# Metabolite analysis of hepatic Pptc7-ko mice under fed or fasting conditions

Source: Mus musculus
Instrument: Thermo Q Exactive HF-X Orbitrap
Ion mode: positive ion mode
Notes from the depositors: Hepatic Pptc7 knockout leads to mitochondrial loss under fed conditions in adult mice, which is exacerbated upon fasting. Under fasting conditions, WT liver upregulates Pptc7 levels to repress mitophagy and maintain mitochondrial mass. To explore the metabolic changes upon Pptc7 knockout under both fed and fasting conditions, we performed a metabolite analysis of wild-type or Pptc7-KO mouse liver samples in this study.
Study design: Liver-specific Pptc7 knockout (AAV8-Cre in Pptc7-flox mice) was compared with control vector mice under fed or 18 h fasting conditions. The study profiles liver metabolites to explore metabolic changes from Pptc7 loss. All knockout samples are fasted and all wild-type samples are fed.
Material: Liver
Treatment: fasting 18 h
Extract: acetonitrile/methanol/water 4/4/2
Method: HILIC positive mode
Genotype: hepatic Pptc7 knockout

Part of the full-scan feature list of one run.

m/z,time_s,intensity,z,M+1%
136.9401,176,6.6e5,-,-
485.5033,178,3.4e5,-,-
127.0726,179,4.7e5,-,-
406.2017,179,4.1e5,1,39
515.2859,179,1.5e6,-,-
537.2678,179,1.5e6,-,-
650.3208,179,1.1e6,-,-
532.3123,179,9.5e5,-,-
497.2753,179,9.3e5,-,-
552.2381,179,5.8e5,1,43
574.2200,179,5.1e5,1,30
272.1849,179,3.2e5,-,-
651.3236,181,4.1e5,-,-
531.3090,183,3.3e6,-,-
496.2718,183,3.2e6,-,-
558.2462,183,1.8e6,1,32
487.2978,183,9.0e5,-,-
478.2613,183,6.8e5,1,33
643.2239,183,3.8e5,-,-
892.6925,184,3.0e5,-,-
107.9670,185,1.5e6,-,-
104.1072,185,1.1e6,-,-
242.2838,186,6.8e5,1,16
258.1081,186,4.6e5,-,-
214.2525,186,3.3e5,-,-
112.0507,187,8.6e5,-,-
136.9400,189,8.1e5,-,-
137.1495,189,6.6e5,-,-
274.5678,189,6.4e5,-,-
487.7994,189,4.4e5,2,46
173.0666,189,4.2e5,-,-
628.3817,189,4.0e5,-,-
346.3308,189,1.2e6,1,22
936.7182,189,6.3e5,-,-
273.9757,189,3.8e5,-,-
874.5626,189,3.5e5,1,68
107.9670,190,1.7e6,-,-
214.1409,190,8.9e5,-,-
273.0835,191,6.7e5,-,-
193.1624,191,3.3e6,-,-
174.1485,191,1.2e6,1,13
181.0093,192,3.3e5,-,-
136.0480,192,1.1e6,-,-
175.0013,193,2.6e6,1,7
200.0539,193,1.8e6,1,11
178.0720,193,1.7e6,1,10
81.0452,193,1.6e6,-,-
98.0716,193,1.4e6,-,-
799.4886,193,1.3e6,1,55
99.0556,193,9.6e5,-,-
113.0710,193,8.7e5,-,-
272.2577,193,8.2e5,1,21
241.1906,193,5.7e5,-,-
652.3363,193,3.9e5,1,38
446.3982,193,3.7e5,1,48
937.7213,193,3.5e5,-,-
138.0426,194,1.6e6,-,-
821.4728,194,6.7e5,1,63
295.0659,194,4.0e5,-,-
332.3153,194,2.9e5,-,-
107.9670,194,1.6e6,-,-
213.2321,196,2.8e5,-,-
250.1041,196,6.9e5,-,-
260.2578,196,3.9e5,-,-
628.8830,197,2.8e5,-,-
190.0531,198,3.1e5,-,-
166.0972,199,4.2e5,-,-
319.3030,199,1.9e6,1,12
130.0862,201,2.2e6,-,-
252.0330,201,3.7e5,-,-
230.0511,202,7.9e5,-,-
114.0914,204,6.3e5,-,-
113.9865,204,3.5e5,-,-
244.2267,205,3.4e5,-,-
81.0452,206,1.0e6,-,-
282.1905,207,2.9e5,-,-
489.3175,208,3.3e5,-,-
114.0913,210,6.9e5,-,-
372.3466,210,3.5e5,-,-
136.0480,213,2.9e6,-,-
528.2697,213,2.0e6,1,33
377.1447,213,1.4e6,1,19
115.0633,213,8.2e5,-,-
290.2683,214,3.0e6,1,19
227.1246,214,1.7e6,1,10
98.0716,214,9.7e5,-,-
399.1267,214,4.7e5,-,-
136.0480,215,3.2e6,1,4
152.0218,215,4.4e5,-,-
155.0925,215,3.2e5,-,-
114.0913,215,8.2e5,-,-
114.1450,217,3.6e5,-,-
113.9866,217,2.8e5,-,-
142.0861,218,5.9e5,-,-
114.0914,219,9.3e5,-,-
166.0721,219,2.2e6,1,7
81.0452,221,1.2e6,-,-
146.0995,221,8.9e5,-,-
270.3149,221,2.9e5,-,-
240.1491,223,7.7e5,1,17
